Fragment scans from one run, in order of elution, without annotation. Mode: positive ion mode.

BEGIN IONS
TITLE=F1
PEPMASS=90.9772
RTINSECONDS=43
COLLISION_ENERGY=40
56.9656 100
67.5105 20
79.0184 13
69.8272 13
88.0236 12
58.5054 5
76.5156 4
END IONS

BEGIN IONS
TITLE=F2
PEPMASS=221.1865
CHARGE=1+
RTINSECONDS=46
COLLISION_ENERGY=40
104.1076 100
60.0816 3
END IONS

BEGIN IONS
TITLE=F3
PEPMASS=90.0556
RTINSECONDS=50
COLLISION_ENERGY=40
90.0557 100
56.9655 34
72.0812 28
87.0043 11
END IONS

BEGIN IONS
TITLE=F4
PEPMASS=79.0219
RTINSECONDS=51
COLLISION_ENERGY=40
79.0219 100
63.9985 83
61.0114 23
62.0193 7
62.9907 3
END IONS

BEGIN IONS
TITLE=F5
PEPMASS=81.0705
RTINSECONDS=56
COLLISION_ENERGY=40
65.9943 100
63.0073 30
81.0704 14
79.0549 11
64.0152 8
64.9864 3
END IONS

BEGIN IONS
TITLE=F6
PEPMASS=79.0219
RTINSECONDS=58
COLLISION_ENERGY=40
79.0220 100
63.9986 86
61.0114 25
62.0193 6
62.9907 3
END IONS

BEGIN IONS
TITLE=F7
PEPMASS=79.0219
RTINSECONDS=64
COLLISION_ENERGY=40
79.0219 100
63.9985 83
61.0114 25
62.0193 6
62.9907 3
END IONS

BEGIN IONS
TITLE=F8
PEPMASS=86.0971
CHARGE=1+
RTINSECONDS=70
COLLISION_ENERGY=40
86.0971 100
69.0706 9
68.8953 1
END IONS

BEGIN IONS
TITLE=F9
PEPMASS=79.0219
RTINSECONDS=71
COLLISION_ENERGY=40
79.0219 100
63.9985 83
61.0114 23
62.0193 6
62.9907 3
END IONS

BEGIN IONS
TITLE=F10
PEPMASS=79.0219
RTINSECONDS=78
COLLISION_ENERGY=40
79.0219 100
63.9986 83
61.0114 24
62.0194 6
62.9908 3
END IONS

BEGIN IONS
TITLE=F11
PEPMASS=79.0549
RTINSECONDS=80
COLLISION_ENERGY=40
63.9985 100
61.0114 28
62.0193 7
62.9907 4
END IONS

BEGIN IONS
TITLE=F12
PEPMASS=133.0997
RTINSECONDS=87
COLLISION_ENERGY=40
87.1002 100
86.0971 24
END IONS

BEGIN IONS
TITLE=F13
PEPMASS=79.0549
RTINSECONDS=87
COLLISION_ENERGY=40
63.9985 100
61.0114 28
62.0193 8
62.9908 3
END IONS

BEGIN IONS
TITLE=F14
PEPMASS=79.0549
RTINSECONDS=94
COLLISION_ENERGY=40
63.9986 100
61.0114 30
62.0193 7
62.9908 4
END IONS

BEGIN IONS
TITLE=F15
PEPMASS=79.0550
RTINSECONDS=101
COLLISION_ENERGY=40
63.9985 100
61.0114 30
62.0193 7
62.9907 4
END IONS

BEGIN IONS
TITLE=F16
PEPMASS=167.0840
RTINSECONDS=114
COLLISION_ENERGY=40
121.0844 100
120.0811 18
104.0583 8
132.0525 3
END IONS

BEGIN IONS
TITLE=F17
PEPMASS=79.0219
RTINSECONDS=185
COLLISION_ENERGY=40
79.0219 100
63.9985 80
61.0114 22
62.0193 7
62.9907 3
END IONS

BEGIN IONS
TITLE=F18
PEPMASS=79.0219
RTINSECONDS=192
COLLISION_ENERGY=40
79.0218 100
63.9986 78
61.0114 22
62.0193 6
62.9908 3
END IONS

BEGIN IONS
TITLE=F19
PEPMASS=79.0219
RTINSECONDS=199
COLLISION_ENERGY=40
79.0219 100
63.9985 78
61.0114 23
62.0193 6
62.9908 3
END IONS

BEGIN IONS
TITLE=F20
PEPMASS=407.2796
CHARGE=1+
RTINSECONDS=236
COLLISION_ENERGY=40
219.1743 100
189.1231 41
203.1437 17
84.0814 11
129.1025 8
371.2577 8
353.2478 8
389.2700 5
220.1778 5
119.0856 4
END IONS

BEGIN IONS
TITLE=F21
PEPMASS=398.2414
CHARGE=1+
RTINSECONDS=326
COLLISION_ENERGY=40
398.2409 100
95.0860 2
81.0706 2
105.0703 1
93.0704 1
145.1012 1
119.0858 1
109.1014 1
133.1013 1
159.1166 1
END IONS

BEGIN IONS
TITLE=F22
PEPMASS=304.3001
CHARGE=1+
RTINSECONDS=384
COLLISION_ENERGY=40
304.2989 100
80.0502 55
57.0708 8
71.0862 4
END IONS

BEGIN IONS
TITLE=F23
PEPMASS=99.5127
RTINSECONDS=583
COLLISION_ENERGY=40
55.0551 100
81.0704 5
53.0393 4
71.0611 4
END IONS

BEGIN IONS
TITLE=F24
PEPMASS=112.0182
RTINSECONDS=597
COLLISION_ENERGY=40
58.0659 100
89.0025 17
98.0076 14
84.0813 3
END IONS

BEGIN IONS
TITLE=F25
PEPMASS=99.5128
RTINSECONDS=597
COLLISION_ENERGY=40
55.0551 100
71.0613 4
53.0393 3
81.0704 3
83.0863 3
END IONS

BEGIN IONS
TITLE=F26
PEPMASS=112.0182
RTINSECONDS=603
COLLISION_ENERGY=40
58.0660 100
98.0079 13
89.0024 12
84.0814 4
END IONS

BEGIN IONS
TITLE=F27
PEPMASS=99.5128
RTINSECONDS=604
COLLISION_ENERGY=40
55.0551 100
67.9955 13
81.0705 4
END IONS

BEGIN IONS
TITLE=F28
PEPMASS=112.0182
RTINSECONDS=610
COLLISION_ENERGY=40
58.0659 100
89.0024 10
98.0079 8
67.0550 3
END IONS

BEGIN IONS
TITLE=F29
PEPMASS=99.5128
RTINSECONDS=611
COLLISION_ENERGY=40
55.0551 100
81.0705 4
53.0393 4
END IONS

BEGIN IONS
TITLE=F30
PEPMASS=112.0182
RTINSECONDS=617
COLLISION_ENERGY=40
58.0660 100
89.0024 9
98.0079 6
84.0813 3
END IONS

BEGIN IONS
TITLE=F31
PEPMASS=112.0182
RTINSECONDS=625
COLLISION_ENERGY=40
58.0659 100
89.0025 7
98.0077 5
84.0813 4
END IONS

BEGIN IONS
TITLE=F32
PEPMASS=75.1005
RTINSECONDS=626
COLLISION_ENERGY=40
75.1004 100
58.0660 3
59.0374 2
58.0296 1
END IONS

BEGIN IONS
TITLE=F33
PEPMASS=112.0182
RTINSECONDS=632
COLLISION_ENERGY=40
58.0660 100
89.0025 5
84.0813 4
98.0080 4
END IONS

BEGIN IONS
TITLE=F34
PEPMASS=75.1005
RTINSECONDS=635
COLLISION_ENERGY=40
75.1004 100
59.0375 4
58.0660 3
58.0297 2
END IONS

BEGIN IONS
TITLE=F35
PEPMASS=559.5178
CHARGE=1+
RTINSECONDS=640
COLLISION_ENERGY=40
559.5157 100
89.0604 2
165.0911 2
57.0708 1
133.0860 1
100.1123 1
277.2151 1
121.0649 1
114.1277 1
END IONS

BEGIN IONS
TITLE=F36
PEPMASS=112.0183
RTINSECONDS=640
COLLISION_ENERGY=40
58.0661 100
89.0024 3
84.0814 3
END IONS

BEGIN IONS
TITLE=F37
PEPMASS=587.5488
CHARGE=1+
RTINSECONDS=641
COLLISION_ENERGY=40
587.5482 100
100.1126 2
72.0817 2
299.1374 1
81.0707 1
74.0972 1
308.2959 1
148.0040 1
55.0549 1
301.1529 1
END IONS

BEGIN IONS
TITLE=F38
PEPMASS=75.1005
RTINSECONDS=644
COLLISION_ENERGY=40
75.1004 100
59.0374 4
58.0660 3
58.0297 1
57.0455 1
END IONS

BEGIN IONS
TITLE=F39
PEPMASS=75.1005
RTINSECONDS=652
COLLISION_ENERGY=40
75.1004 100
59.0374 3
58.0659 2
58.0296 1
END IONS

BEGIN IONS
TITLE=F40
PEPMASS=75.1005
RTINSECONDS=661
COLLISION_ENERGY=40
75.1004 100
59.0374 4
58.0659 2
58.0295 1
57.0455 1
END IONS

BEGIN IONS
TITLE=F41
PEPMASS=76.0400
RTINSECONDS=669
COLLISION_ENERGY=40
59.0374 100
76.0399 71
58.0660 60
58.0296 11
56.0503 4
END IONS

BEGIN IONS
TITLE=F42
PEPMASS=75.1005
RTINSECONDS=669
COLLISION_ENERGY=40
75.1004 100
59.0374 2
58.0660 2
58.0296 1
END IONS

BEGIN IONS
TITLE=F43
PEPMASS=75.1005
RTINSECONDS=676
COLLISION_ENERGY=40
75.1004 100
59.0374 4
58.0660 3
58.0295 2
67.9523 1
67.9480 1
END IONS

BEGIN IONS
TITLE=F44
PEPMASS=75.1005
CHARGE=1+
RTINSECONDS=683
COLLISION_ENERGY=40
75.1004 100
58.0660 2
59.0374 2
58.0298 1
END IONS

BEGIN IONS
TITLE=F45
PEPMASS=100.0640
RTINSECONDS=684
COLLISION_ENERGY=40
55.0551 100
83.0862 4
53.0393 4
END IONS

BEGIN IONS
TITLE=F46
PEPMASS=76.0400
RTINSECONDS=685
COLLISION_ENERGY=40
59.0374 100
58.0660 95
76.0399 72
58.0295 11
68.5479 5
56.0503 4
68.5520 3
END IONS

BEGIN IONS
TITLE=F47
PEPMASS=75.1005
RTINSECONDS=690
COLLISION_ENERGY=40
75.1004 100
59.0374 5
58.0660 2
58.0297 2
57.0455 1
END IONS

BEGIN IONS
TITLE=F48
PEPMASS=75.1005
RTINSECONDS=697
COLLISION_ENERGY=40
75.1004 100
59.0374 3
58.0660 2
58.0296 1
END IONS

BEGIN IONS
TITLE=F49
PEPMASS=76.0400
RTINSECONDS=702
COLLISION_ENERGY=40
58.0659 100
59.0375 25
76.0400 19
56.0504 5
58.0294 4
END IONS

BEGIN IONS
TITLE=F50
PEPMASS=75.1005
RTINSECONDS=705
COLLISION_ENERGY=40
75.1004 100
59.0374 3
58.0660 3
58.0297 1
END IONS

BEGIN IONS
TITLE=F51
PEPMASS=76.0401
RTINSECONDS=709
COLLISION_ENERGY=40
58.0659 100
59.0374 37
76.0400 27
56.0503 7
58.0297 5
END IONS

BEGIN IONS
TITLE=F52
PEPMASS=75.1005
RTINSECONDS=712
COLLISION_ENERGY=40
75.1004 100
58.0660 3
59.0375 2
58.0294 1
END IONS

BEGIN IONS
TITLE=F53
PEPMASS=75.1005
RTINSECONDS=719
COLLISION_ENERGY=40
75.1004 100
58.0660 3
59.0374 2
58.0296 1
END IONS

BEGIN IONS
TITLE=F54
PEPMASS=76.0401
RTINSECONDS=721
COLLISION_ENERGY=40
58.0660 100
59.0375 48
76.0399 32
56.0504 5
58.0294 5
END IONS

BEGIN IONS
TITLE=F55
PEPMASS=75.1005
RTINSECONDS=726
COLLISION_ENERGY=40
75.1004 100
58.0660 3
59.0374 2
58.0296 1
END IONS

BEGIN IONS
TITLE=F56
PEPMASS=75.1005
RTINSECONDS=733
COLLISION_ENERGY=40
75.1004 100
58.0660 3
59.0374 2
58.0296 1
END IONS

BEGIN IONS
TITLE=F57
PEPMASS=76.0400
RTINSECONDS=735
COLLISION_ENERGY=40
58.0660 100
59.0374 77
76.0399 50
58.0296 8
56.0503 5
END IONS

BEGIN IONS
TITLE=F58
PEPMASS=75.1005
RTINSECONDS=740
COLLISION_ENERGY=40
75.1004 100
58.0660 3
END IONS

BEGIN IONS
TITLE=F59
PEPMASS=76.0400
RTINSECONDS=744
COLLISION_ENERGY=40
58.0660 100
59.0374 65
76.0399 43
58.0297 7
56.0502 6
END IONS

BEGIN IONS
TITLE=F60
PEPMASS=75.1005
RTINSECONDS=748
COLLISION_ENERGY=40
75.1004 100
58.0660 3
59.0374 3
58.0296 1
END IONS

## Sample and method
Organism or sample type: Mus musculus
Instrument: ABI Sciex 5600 TripleTOF
Preparation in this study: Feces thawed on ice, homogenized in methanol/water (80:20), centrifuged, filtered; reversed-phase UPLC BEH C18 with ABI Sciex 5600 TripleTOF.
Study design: Ovariectomized mice were given irisin or saline, with sham-operated mice as controls, to test effects on bone repair and gut protection. Fecal metabolomics was run on mice.
Material: Feces
Treatment: ovariectomy plus saline injection
Sample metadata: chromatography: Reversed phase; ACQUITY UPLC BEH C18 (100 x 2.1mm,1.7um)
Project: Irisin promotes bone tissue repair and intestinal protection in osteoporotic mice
